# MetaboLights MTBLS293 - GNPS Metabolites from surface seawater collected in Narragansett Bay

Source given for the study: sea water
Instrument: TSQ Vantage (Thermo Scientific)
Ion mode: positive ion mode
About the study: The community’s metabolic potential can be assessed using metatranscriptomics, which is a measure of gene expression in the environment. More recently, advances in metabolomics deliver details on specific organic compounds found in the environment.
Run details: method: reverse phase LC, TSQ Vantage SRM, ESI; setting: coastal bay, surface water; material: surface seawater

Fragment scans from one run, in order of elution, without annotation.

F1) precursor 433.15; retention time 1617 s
Ion m/z & rel. int. \\
416.21 & 100 \\
433.38 & 79 \\
415.11 & 52 \\
417.08 & 39 \\
392.20 & 34 \\
265.07 & 31 \\
399.13 & 29 \\
393.04 & 29 \\
401.14 & 16 \\
376.26 & 15 \\

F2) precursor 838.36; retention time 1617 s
Ion m/z & rel. int. \\
777.30 & 100 \\
838.62 & 93 \\
778.30 & 41 \\
658.38 & 16 \\
805.76 & 15 \\
770.26 & 14 \\
793.35 & 13 \\
383.31 & 10 \\
691.53 & 8 \\
780.47 & 6 \\

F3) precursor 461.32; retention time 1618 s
Ion m/z & rel. int. \\
461.34 & 100 \\
293.11 & 74 \\
294.10 & 19 \\
380.23 & 14 \\
378.34 & 13 \\
442.74 & 10 \\
333.25 & 10 \\
442.19 & 6 \\
335.08 & 6 \\
171.20 & 5 \\

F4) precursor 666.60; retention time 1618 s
Ion m/z & rel. int. \\
607.26 & 100 \\
608.44 & 59 \\
649.30 & 56 \\
551.85 & 24 \\
547.31 & 23 \\
516.29 & 19 \\
599.37 & 16 \\
610.34 & 16 \\
609.37 & 15 \\
393.30 & 14 \\

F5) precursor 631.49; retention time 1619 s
Ion m/z & rel. int. \\
319.19 & 100 \\
631.46 & 83 \\
375.23 & 82 \\
573.40 & 31 \\
253.20 & 29 \\
572.88 & 23 \\
594.81 & 18 \\
506.91 & 17 \\
549.46 & 17 \\
571.39 & 16 \\

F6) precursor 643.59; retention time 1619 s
Ion m/z & rel. int. \\
626.53 & 100 \\
562.31 & 41 \\
602.91 & 37 \\
576.72 & 35 \\
627.08 & 26 \\
547.19 & 22 \\
643.78 & 22 \\
530.92 & 22 \\
557.42 & 20 \\
606.83 & 18 \\

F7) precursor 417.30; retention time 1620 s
Ion m/z & rel. int. \\
249.10 & 100 \\
417.29 & 95 \\
399.49 & 48 \\
398.97 & 33 \\
250.17 & 20 \\
357.04 & 17 \\
394.67 & 15 \\
400.21 & 15 \\
301.09 & 15 \\
357.92 & 12 \\

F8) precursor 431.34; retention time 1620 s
Ion m/z & rel. int. \\
413.26 & 100 \\
431.36 & 48 \\
362.76 & 30 \\
294.72 & 8 \\
226.98 & 7 \\
413.97 & 6 \\
200.99 & 5 \\
304.97 & 5 \\
225.04 & 5 \\
208.83 & 4 \\

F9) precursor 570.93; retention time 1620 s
Ion m/z & rel. int. \\
316.87 & 100 \\
552.42 & 18 \\
553.40 & 14 \\
525.21 & 5 \\
539.48 & 5 \\
547.34 & 5 \\
266.14 & 4 \\
527.41 & 4 \\
252.07 & 4 \\
524.39 & 4 \\

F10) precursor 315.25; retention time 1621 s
Ion m/z & rel. int. \\
241.08 & 100 \\
185.00 & 19 \\
259.05 & 15 \\
315.18 & 3 \\
202.99 & 1 \\

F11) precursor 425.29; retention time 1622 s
Ion m/z & rel. int. \\
425.35 & 100 \\
407.24 & 16 \\
281.24 & 6 \\
406.23 & 6 \\
277.18 & 4 \\
299.14 & 4 \\
417.13 & 4 \\
255.26 & 4 \\
366.76 & 4 \\
369.05 & 3 \\

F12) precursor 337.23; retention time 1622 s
Ion m/z & rel. int. \\
337.17 & 100 \\
281.36 & 61 \\
319.24 & 60 \\
287.17 & 42 \\
254.04 & 38 \\
320.31 & 37 \\
228.55 & 24 \\
189.28 & 22 \\
266.00 & 20 \\
217.08 & 18 \\

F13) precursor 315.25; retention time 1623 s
Ion m/z & rel. int. \\
242.07 & 100 \\
241.01 & 31 \\
260.03 & 14 \\
186.03 & 13 \\
185.02 & 9 \\
259.05 & 5 \\

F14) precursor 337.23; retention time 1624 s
Ion m/z & rel. int. \\
256.18 & 100 \\
337.31 & 12 \\
320.24 & 10 \\
186.17 & 3 \\
254.09 & 3 \\
322.27 & 3 \\
303.29 & 2 \\
134.88 & 2 \\
309.01 & 2 \\
280.19 & 2 \\

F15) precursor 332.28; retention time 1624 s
Ion m/z & rel. int. \\
315.08 & 100 \\
332.18 & 90 \\
250.06 & 29 \\
314.31 & 20 \\
317.20 & 10 \\
290.27 & 9 \\
200.04 & 5 \\
166.90 & 5 \\
286.13 & 5 \\
240.29 & 5 \\

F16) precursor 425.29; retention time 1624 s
Ion m/z & rel. int. \\
425.35 & 100 \\
314.93 & 26 \\
384.96 & 23 \\
344.16 & 15 \\
301.09 & 13 \\
396.37 & 12 \\
368.89 & 10 \\
226.94 & 10 \\
408.54 & 10 \\
381.07 & 8 \\

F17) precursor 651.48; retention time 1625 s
Ion m/z & rel. int. \\
591.19 & 100 \\
337.14 & 84 \\
651.68 & 72 \\
593.10 & 40 \\
514.68 & 39 \\
633.78 & 37 \\
350.87 & 33 \\
633.23 & 33 \\
484.09 & 26 \\
607.73 & 26 \\

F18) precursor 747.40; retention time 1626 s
Ion m/z & rel. int. \\
337.12 & 100 \\
627.24 & 45 \\
747.38 & 43 \\
610.57 & 40 \\
701.17 & 33 \\
491.27 & 29 \\
687.32 & 29 \\
279.06 & 28 \\
385.21 & 26 \\
621.25 & 26 \\

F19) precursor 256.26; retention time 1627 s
Ion m/z & rel. int. \\
256.27 & 100 \\
87.96 & 25 \\
101.94 & 25 \\
115.94 & 16 \\
130.09 & 8 \\
172.13 & 5 \\
144.16 & 5 \\
158.20 & 4 \\
200.12 & 4 \\
186.19 & 4 \\

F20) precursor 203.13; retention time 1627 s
Ion m/z & rel. int. \\
185.00 & 100 \\
161.00 & 19 \\
203.01 & 15 \\
162.11 & 15 \\
186.10 & 10 \\
133.08 & 10 \\
187.25 & 9 \\
142.92 & 7 \\
121.03 & 6 \\
182.68 & 4 \\

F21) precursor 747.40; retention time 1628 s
Ion m/z & rel. int. \\
730.30 & 100 \\
491.43 & 58 \\
655.60 & 48 \\
747.42 & 45 \\
480.36 & 40 \\
685.51 & 39 \\
695.11 & 37 \\
689.05 & 37 \\
507.45 & 32 \\
688.31 & 31 \\

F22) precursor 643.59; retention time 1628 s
Ion m/z & rel. int. \\
561.38 & 100 \\
625.05 & 96 \\
608.56 & 91 \\
531.27 & 91 \\
643.59 & 89 \\
601.14 & 78 \\
607.28 & 67 \\
585.34 & 66 \\
489.22 & 66 \\
500.28 & 65 \\

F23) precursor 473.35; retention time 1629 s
Ion m/z & rel. int. \\
431.22 & 100 \\
413.22 & 100 \\
295.08 & 24 \\
473.41 & 22 \\
455.30 & 13 \\
430.48 & 7 \\
429.33 & 7 \\
134.92 & 5 \\
405.04 & 4 \\
392.37 & 3 \\

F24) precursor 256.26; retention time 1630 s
Ion m/z & rel. int. \\
256.23 & 100 \\
87.96 & 24 \\
101.98 & 16 \\
115.96 & 13 \\
129.99 & 6 \\
144.05 & 5 \\
158.18 & 5 \\
214.25 & 3 \\
102.97 & 3 \\
200.14 & 3 \\

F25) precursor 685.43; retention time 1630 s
Ion m/z & rel. int. \\
667.06 & 100 \\
602.42 & 76 \\
633.64 & 66 \\
627.40 & 50 \\
525.13 & 48 \\
600.26 & 45 \\
610.71 & 43 \\
616.84 & 41 \\
655.30 & 41 \\
548.95 & 40 \\

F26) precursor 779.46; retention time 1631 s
Ion m/z & rel. int. \\
719.35 & 100 \\
779.51 & 23 \\
659.41 & 17 \\
761.08 & 15 \\
710.99 & 13 \\
675.66 & 11 \\
674.18 & 10 \\
694.49 & 8 \\
513.45 & 7 \\
744.56 & 7 \\

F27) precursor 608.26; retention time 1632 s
Ion m/z & rel. int. \\
591.20 & 100 \\
548.26 & 54 \\
536.23 & 49 \\
549.35 & 32 \\
576.20 & 16 \\
531.23 & 12 \\
492.27 & 12 \\
448.19 & 10 \\
547.10 & 10 \\
535.20 & 9 \\

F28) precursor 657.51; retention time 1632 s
Ion m/z & rel. int. \\
599.29 & 100 \\
319.22 & 47 \\
657.51 & 31 \\
375.26 & 15 \\
639.36 & 12 \\
589.20 & 9 \\
489.11 & 9 \\
638.82 & 8 \\
531.18 & 8 \\
597.28 & 7 \\

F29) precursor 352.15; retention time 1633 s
Ion m/z & rel. int. \\
352.30 & 100 \\
335.22 & 63 \\
310.85 & 46 \\
270.18 & 39 \\
334.23 & 34 \\
322.66 & 18 \\
269.20 & 16 \\
324.31 & 15 \\
317.01 & 14 \\
254.54 & 14 \\

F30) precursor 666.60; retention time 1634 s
Ion m/z & rel. int. \\
606.52 & 100 \\
607.31 & 95 \\
649.19 & 69 \\
666.34 & 46 \\
584.25 & 39 \\
530.98 & 38 \\
598.57 & 35 \\
579.45 & 35 \\
599.37 & 34 \\
453.17 & 34 \\
